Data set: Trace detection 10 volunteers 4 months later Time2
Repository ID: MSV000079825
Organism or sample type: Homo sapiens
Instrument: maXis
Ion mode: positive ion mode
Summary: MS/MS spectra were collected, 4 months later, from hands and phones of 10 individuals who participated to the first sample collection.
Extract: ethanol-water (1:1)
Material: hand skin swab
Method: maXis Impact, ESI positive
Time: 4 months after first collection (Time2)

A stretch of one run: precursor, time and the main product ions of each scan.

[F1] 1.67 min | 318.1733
[
84.043 331
152.009 458
157.084 292
161.074 375
167.096 359
188.070 999
189.073 287
194.062 403
198.108 304
199.068 348
201.120 315
206.101 315
207.099 469
215.024 287
254.088 386
259.111 353
292.023 287
294.931 359
]

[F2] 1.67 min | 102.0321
[
75.006 190
79.017 781
79.061 86
82.019 241
84.958 451
88.023 999
88.064 74
88.077 117
90.017 210
91.023 190
91.869 58
97.028 229
99.986 187
100.030 264
]

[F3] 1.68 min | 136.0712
[
97.025 172
113.956 106
127.071 122
132.824 139
136.072 999
]

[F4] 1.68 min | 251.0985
[
100.034 286
147.112 346
168.992 276
179.065 356
182.033 331
183.094 286
188.073 326
193.090 226
206.067 306
209.100 246
210.955 241
217.133 216
228.944 231
228.968 241
229.155 286
233.079 206
235.104 286
251.099 999
]

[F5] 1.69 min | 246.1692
[
84.958 257
93.077 301
139.052 276
149.020 330
182.057 276
184.098 252
187.098 315
188.068 267
204.063 291
205.071 383
210.146 252
217.077 310
226.931 276
227.114 281
235.083 315
236.054 301
237.021 325
246.168 999
]

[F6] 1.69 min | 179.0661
[
101.034 414
132.000 999
133.021 312
136.065 255
137.024 305
137.070 471
138.061 356
143.103 325
147.040 382
151.012 312
161.013 293
161.957 305
163.093 210
169.043 363
171.081 286
172.952 261
173.034 312
179.068 541
]

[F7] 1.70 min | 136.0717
[
81.873 89
84.089 119
103.041 131
106.999 151
116.965 115
119.034 151
131.005 91
132.041 17
134.045 148
136.073 999
]

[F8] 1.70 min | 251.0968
[
83.086 195
96.040 244
97.104 307
110.978 278
112.868 195
113.131 234
125.131 253
125.999 292
137.015 258
141.996 253
192.068 288
205.091 244
207.062 229
209.115 195
222.109 331
233.073 195
246.997 224
251.098 999
]

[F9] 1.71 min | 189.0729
[
118.064 330
128.013 134
132.080 169
135.038 184
143.072 194
144.079 152
146.025 137
146.060 999
146.088 167
147.062 174
147.951 139
149.040 179
156.035 154
157.185 142
170.062 258
171.050 134
174.080 186
189.076 457
]

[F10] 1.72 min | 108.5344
[
77.996 965
84.958 643
95.026 999
96.011 863
]

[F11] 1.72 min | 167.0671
[
84.969 500
97.992 449
99.079 458
102.974 408
111.042 483
111.080 383
114.022 708
115.006 383
120.085 999
125.984 824
126.972 458
128.019 583
132.050 416
139.035 425
149.057 399
151.041 425
157.031 682
164.058 491
]

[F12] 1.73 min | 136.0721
[
109.059 50
127.066 245
136.073 999
]

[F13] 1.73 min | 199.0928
[
107.044 315
123.085 430
140.046 353
150.193 446
152.104 515
154.052 446
158.057 430
158.962 384
159.967 430
161.072 492
163.071 315
165.087 999
174.971 400
176.975 315
177.980 415
187.021 361
187.070 369
199.097 453
]

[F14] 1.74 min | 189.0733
[
99.968 219
108.910 242
111.045 208
118.065 246
125.044 219
129.048 223
131.972 184
137.015 238
141.956 200
142.064 204
144.078 634
146.058 999
147.068 223
149.117 231
149.955 323
161.054 223
178.070 219
189.075 377
]

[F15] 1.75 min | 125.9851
[
84.957 999
97.037 270
97.992 95
99.006 275
106.044 310
109.097 300
115.025 370
118.084 95
124.036 340
]

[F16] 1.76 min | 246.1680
[
85.028 250
106.093 245
129.093 285
136.108 260
143.110 270
145.077 245
164.043 310
177.081 295
181.046 250
187.094 285
189.068 325
190.137 295
192.074 305
197.068 340
211.131 320
223.107 395
231.036 305
246.171 999
]

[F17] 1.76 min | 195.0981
[
84.006 773
97.990 642
100.022 999
113.907 785
133.083 404
134.938 583
136.073 547
138.070 500
141.044 607
145.041 738
152.979 571
153.939 464
168.971 428
176.031 761
177.105 559
178.982 250
188.967 262
190.947 738
]

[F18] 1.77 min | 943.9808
[
107.965 204
339.085 181
438.097 189
442.491 181
460.966 219
467.002 249
493.544 192
496.710 219
508.970 298
588.127 256
591.022 222
636.935 317
650.132 249
682.376 204
700.140 211
715.990 230
724.488 211
943.988 999
]

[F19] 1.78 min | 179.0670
[
103.052 433
122.016 504
131.030 486
137.073 327
139.962 469
150.016 495
155.049 71
161.006 407
161.967 345
162.010 530
165.072 504
179.066 999
]

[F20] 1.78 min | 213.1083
[
84.956 439
105.032 479
111.116 463
123.118 439
125.989 796
131.048 536
142.029 593
144.001 699
147.922 439
151.036 430
167.067 536
171.996 601
177.991 528
190.005 471
194.098 447
197.006 430
203.050 520
213.107 999
]

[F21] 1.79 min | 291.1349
[
81.070 999
111.078 846
124.040 680
132.098 888
138.098 638
157.063 763
159.078 694
165.064 652
194.992 624
196.069 638
199.065 791
223.086 763
245.127 874
246.072 666
249.179 708
250.985 805
260.126 749
266.910 749
]

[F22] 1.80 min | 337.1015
[
165.052 608
166.931 608
169.067 742
173.097 659
177.055 567
217.096 752
222.044 649
223.089 999
225.154 505
259.045 639
275.147 515
289.055 649
293.031 721
294.928 484
299.140 515
315.898 546
319.033 639
335.239 484
]

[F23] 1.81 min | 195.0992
[
84.958 773
106.882 506
116.954 586
129.048 333
136.046 693
136.076 999
136.915 653
140.061 853
151.154 546
151.989 906
153.051 200
158.967 626
167.109 413
172.979 480
176.026 493
185.080 839
185.937 213
192.008 613
]

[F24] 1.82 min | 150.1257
[
75.052 26
90.973 51
104.008 44
105.062 33
106.064 68
115.966 39
118.009 46
123.007 51
127.986 56
128.015 55
128.042 56
132.002 53
132.045 47
134.038 63
135.099 61
136.931 39
146.028 37
150.126 999
]

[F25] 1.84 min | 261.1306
[
111.080 55
132.103 66
133.110 63
133.962 46
143.111 46
145.079 51
155.104 49
167.083 51
171.089 72
181.087 56
183.098 97
188.070 80
188.131 47
213.089 51
234.229 52
242.021 47
255.085 59
261.133 999
]

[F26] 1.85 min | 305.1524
[
110.999 127
116.095 101
135.068 107
143.068 125
144.074 113
159.075 123
183.077 117
187.013 125
187.107 123
213.021 115
252.030 117
279.033 180
284.948 140
287.131 129
289.102 115
296.067 129
303.122 129
305.155 999
]

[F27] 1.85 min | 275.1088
[
116.032 161
123.036 134
125.095 175
156.062 131
159.030 161
162.035 153
163.005 161
189.071 170
212.955 131
213.094 153
224.155 186
226.129 159
231.052 156
231.103 164
233.004 134
239.116 148
267.131 140
275.109 999
]

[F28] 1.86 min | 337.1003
[
80.970 303
84.078 357
153.088 315
167.065 297
181.084 297
183.106 309
183.974 309
188.972 399
191.118 297
206.093 303
223.094 820
224.047 303
235.007 369
268.111 518
276.128 303
328.692 303
331.237 351
337.101 999
]

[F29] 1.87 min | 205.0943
[
87.045 302
132.077 344
144.079 234
145.927 247
146.059 564
151.071 243
156.077 298
158.007 266
159.090 229
160.028 252
168.072 238
170.059 252
173.010 243
182.982 289
187.099 238
188.070 999
189.066 559
205.093 697
]

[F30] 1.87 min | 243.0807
[
111.078 141
119.051 141
130.047 190
155.034 131
171.021 128
176.036 143
178.954 141
181.054 141
183.092 131
183.964 160
197.146 148
201.185 197
202.050 173
207.048 143
225.124 136
226.143 143
234.120 138
243.084 999
]

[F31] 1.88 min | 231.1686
[
85.097 245
116.069 353
117.072 231
132.100 231
137.090 231
138.058 316
165.940 240
171.032 297
171.151 273
174.969 264
187.116 231
189.128 316
196.122 269
198.128 245
199.073 292
215.068 259
221.114 358
231.168 999
]

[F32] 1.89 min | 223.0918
[
86.092 125
103.038 99
113.962 117
118.039 105
131.084 103
132.061 113
139.056 143
141.960 115
150.018 119
159.971 101
171.115 131
177.009 123
199.023 113
202.064 129
207.045 113
217.096 107
219.056 103
223.093 999
]

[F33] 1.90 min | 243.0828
[
97.063 236
125.029 236
143.106 145
144.062 180
155.069 158
160.945 158
174.040 205
182.111 180
183.050 148
197.045 211
203.041 186
207.137 145
209.155 161
209.770 230
219.191 161
230.099 199
241.043 135
243.083 999
]

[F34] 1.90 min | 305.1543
[
142.017 112
165.963 122
167.006 112
180.065 130
183.007 126
183.095 124
187.059 114
207.960 114
210.955 120
222.997 120
227.087 124
241.012 126
261.025 118
267.163 112
275.150 122
277.065 206
287.082 114
305.158 999
]

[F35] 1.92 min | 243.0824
[
102.095 916
137.097 777
140.042 763
145.103 736
152.980 902
158.050 875
162.099 916
177.047 763
184.102 999
185.099 819
188.109 819
196.047 875
198.123 875
201.196 833
213.056 875
225.145 861
227.167 930
233.074 957
]

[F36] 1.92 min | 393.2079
[
116.069 98
129.062 77
129.103 86
149.017 87
169.964 87
187.073 97
188.032 81
223.094 144
227.090 103
239.104 118
245.006 86
281.091 92
284.096 95
301.054 86
309.157 97
370.207 84
391.081 147
393.210 999
]

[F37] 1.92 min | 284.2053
[
115.089 574
120.052 555
123.047 407
133.086 999
159.138 564
170.200 462
179.033 435
181.154 629
207.097 490
217.128 601
223.024 472
225.157 509
235.138 481
239.148 703
251.175 444
265.057 481
265.135 435
267.137 444
]

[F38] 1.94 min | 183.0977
[
85.026 220
91.059 301
99.969 227
113.960 425
119.088 227
131.968 205
132.027 251
133.036 227
138.101 230
141.956 545
143.961 425
153.026 223
159.967 266
160.053 205
165.089 322
166.089 216
171.899 209
183.099 999
]

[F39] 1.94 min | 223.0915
[
102.061 159
109.097 105
112.109 123
130.047 127
133.067 107
137.960 111
141.958 102
151.036 111
156.032 113
179.147 100
181.084 121
181.920 109
191.109 102
205.079 201
205.099 107
211.056 105
211.079 150
223.092 999
]

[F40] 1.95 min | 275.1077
[
92.072 166
99.047 196
115.046 186
132.077 169
153.019 217
163.150 176
192.996 230
198.038 200
205.099 173
209.155 193
235.056 183
247.086 237
251.064 176
252.033 271
257.248 176
259.107 325
259.740 224
275.108 999
]

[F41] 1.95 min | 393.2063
[
118.050 117
132.098 126
149.023 117
168.062 135
173.102 122
187.086 113
190.101 115
193.090 109
223.104 115
231.030 122
248.934 130
250.103 119
279.122 122
300.087 124
306.172 145
347.117 117
362.695 115
393.212 999
]

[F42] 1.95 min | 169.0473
[
103.020 494
111.039 326
121.024 442
128.019 337
129.975 505
135.035 600
140.051 820
141.051 557
145.062 652
146.040 536
149.023 368
150.096 600
150.929 315
152.090 358
155.027 536
157.053 652
160.028 473
169.048 999
]

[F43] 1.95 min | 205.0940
[
108.995 266
109.099 394
133.097 297
141.129 212
143.077 357
146.059 999
149.947 375
152.055 442
157.086 291
162.127 339
163.053 303
169.085 351
175.105 297
184.055 363
186.949 345
187.097 454
188.066 569
189.074 303
]

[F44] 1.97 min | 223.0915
[
81.065 89
129.150 92
135.019 102
139.052 102
145.012 89
159.971 89
174.048 100
177.073 74
180.065 128
181.028 79
181.046 74
183.103 81
188.120 87
191.129 79
199.993 73
211.055 118
220.067 91
223.093 999
]

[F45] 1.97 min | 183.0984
[
95.056 142
98.973 307
109.103 146
116.000 144
123.078 163
125.061 300
136.071 132
137.059 151
141.956 331
156.079 139
159.972 228
161.990 135
162.068 185
167.110 142
168.098 156
170.054 132
173.047 142
183.099 999
]

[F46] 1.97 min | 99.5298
[
79.015 442
87.006 934
88.021 999
97.006 917
]

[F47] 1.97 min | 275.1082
[
111.080 82
114.090 69
116.033 66
139.073 71
148.993 101
152.060 69
156.189 76
164.985 118
201.032 71
215.005 68
217.103 69
218.113 85
220.047 78
233.014 115
236.152 71
239.073 86
255.104 74
275.110 999
]

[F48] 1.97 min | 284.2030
[
89.063 401
97.061 363
103.073 337
125.095 350
133.083 999
141.982 331
172.053 395
176.055 420
177.114 433
185.012 509
193.010 337
215.036 337
219.088 465
224.098 471
239.151 694
250.172 414
251.159 350
266.150 375
]

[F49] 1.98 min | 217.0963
[
97.100 314
99.045 279
139.071 294
141.084 269
144.080 715
145.084 390
156.102 294
157.088 284
162.063 360
165.085 538
171.089 477
175.005 304
183.096 269
184.085 330
188.997 274
194.037 289
195.011 309
217.100 999
]

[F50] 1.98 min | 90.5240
[
78.996 94
79.016 655
82.021 230
88.022 999
89.023 182
]

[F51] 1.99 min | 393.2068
[
120.080 100
146.061 111
150.030 102
185.053 111
196.094 114
202.070 98
219.050 116
233.084 207
250.081 116
259.109 152
267.160 105
277.095 103
291.119 109
292.169 103
301.910 105
354.412 139
361.669 128
393.211 999
]

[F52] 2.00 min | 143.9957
[
79.015 419
84.956 654
84.995 432
88.021 500
89.017 136
97.994 271
108.037 321
112.069 148
116.067 228
117.094 290
117.976 345
122.015 999
125.092 364
125.982 845
126.095 352
126.128 204
139.005 234
142.041 370
]

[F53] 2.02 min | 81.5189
[
78.802 749
79.016 846
79.517 999
]

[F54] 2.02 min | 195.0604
[
89.060 700
116.065 689
122.078 666
129.105 597
130.966 700
131.080 654
133.033 999
135.005 758
135.072 746
136.076 953
141.044 632
149.105 574
150.096 574
151.107 724
153.004 585
169.064 677
175.074 654
193.051 781
]

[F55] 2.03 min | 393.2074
[
163.040 55
168.049 50
175.121 50
181.078 55
187.082 55
191.063 54
195.082 57
223.092 105
238.934 51
245.096 50
277.167 63
279.062 65
318.073 56
353.019 65
360.175 56
374.043 60
376.051 50
393.210 999
]

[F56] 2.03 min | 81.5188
[
79.517 999
]

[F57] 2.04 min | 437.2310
[
100.078 154
139.054 185
189.112 160
204.009 148
223.091 151
225.107 394
227.024 154
241.139 160
249.078 151
251.032 157
252.137 214
271.098 183
283.127 160
286.068 151
317.133 203
398.368 200
417.110 157
437.235 999
]

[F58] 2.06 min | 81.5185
[
74.992 181
79.017 999
]

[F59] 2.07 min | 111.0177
[
79.017 417
82.118 134
82.997 503
87.001 519
88.000 362
88.021 999
90.009 370
91.009 346
91.055 291
91.129 110
97.030 574
99.016 456
99.059 71
100.006 212
108.932 212
111.015 378
]

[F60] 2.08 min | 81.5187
[
79.016 999
79.031 593
]

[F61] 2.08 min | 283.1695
[
83.030 364
83.086 352
89.060 377
100.078 358
105.064 389
133.084 999
138.035 333
149.062 364
161.029 540
165.141 333
221.040 383
223.086 622
223.138 446
251.108 346
265.037 346
267.154 352
268.173 358
281.129 433
]

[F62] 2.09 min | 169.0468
[
86.964 291
95.087 394
96.085 268
109.064 422
127.107 342
129.035 291
134.940 297
141.055 285
141.094 268
144.998 365
145.034 303
147.035 325
150.062 348
151.072 303
155.064 382
161.079 303
166.002 303
169.048 999
]

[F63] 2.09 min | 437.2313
[
194.117 84
201.114 109
203.058 82
209.043 82
223.105 133
224.095 91
225.109 148
233.070 102
261.115 90
265.125 94
268.897 85
295.089 108
303.181 84
324.107 93
338.096 96
358.018 82
414.132 82
437.238 999
]

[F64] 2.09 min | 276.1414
[
77.034 283
99.984 278
107.079 288
111.080 283
116.033 999
117.105 292
153.031 325
162.040 528
193.971 269
199.135 368
203.101 316
205.090 288
222.124 306
230.105 273
254.091 278
257.146 448
259.115 509
276.138 730
]

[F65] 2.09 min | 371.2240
[
84.081 909
89.058 756
131.084 730
133.083 743
171.102 756
175.098 692
177.108 730
199.099 743
213.111 769
224.095 948
225.111 807
255.117 922
286.145 897
328.205 679
334.159 935
346.106 999
355.173 756
369.202 692
]

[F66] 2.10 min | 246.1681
[
85.026 110
86.021 110
91.028 136
95.063 166
95.086 116
106.089 108
127.037 118
132.027 258
140.995 121
155.144 146
185.048 129
197.121 131
200.125 112
203.084 114
218.032 108
219.180 118
233.070 121
246.168 999
]

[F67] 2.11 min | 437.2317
[
123.038 82
126.057 83
141.963 75
153.066 86
189.063 115
191.107 91
207.097 93
211.042 91
223.093 199
239.124 137
240.120 76
291.072 96
315.117 96
375.126 95
389.092 82
420.225 92
429.678 112
437.237 999
]

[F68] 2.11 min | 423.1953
[
139.037 121
165.049 172
167.047 115
170.060 124
183.079 115
185.083 134
193.060 113
221.046 132
221.074 160
221.099 111
221.123 140
223.093 999
225.110 500
229.083 224
291.076 251
291.110 122
312.124 109
316.117 106
]

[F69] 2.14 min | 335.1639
[
99.049 470
137.061 418
138.061 455
145.053 425
149.064 470
167.067 723
179.033 432
190.055 455
221.075 492
223.042 537
223.093 723
239.948 440
272.010 462
281.141 507
286.068 552
293.160 529
317.102 492
335.168 999
]

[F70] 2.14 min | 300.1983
[
86.093 226
113.069 200
123.045 229
133.084 630
137.064 223
176.073 255
177.110 309
183.101 229
185.080 255
223.093 414
232.055 363
234.099 232
235.767 245
241.096 226
256.014 220
268.070 229
277.028 200
283.174 999
]

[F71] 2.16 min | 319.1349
[
95.083 184
125.060 148
132.080 145
161.072 161
161.135 163
162.985 143
171.045 178
183.091 201
199.023 145
202.121 150
204.044 153
227.093 214
255.146 148
257.031 150
273.111 240
293.975 161
300.149 161
319.135 999
]

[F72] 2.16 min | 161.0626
[
97.100 130
101.030 130
104.027 228
107.088 132
108.970 115
114.957 109
115.962 130
117.038 134
118.043 207
132.055 119
138.040 173
139.048 473
141.007 141
143.066 119
147.047 124
148.050 141
152.092 109
161.064 999
]

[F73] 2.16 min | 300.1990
[
177.002 134
177.111 422
184.023 138
195.062 144
199.051 129
205.100 155
219.086 136
221.232 134
223.116 153
239.122 144
247.097 129
259.071 134
266.091 136
268.069 278
277.076 131
281.142 125
283.178 999
290.054 148
]

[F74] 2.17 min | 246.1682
[
85.030 170
86.096 236
95.063 58
132.028 335
144.109 78
155.146 65
161.067 71
171.092 55
187.093 315
188.098 61
200.129 57
201.021 56
209.124 93
216.070 59
218.079 58
229.219 57
233.055 60
246.170 999
]
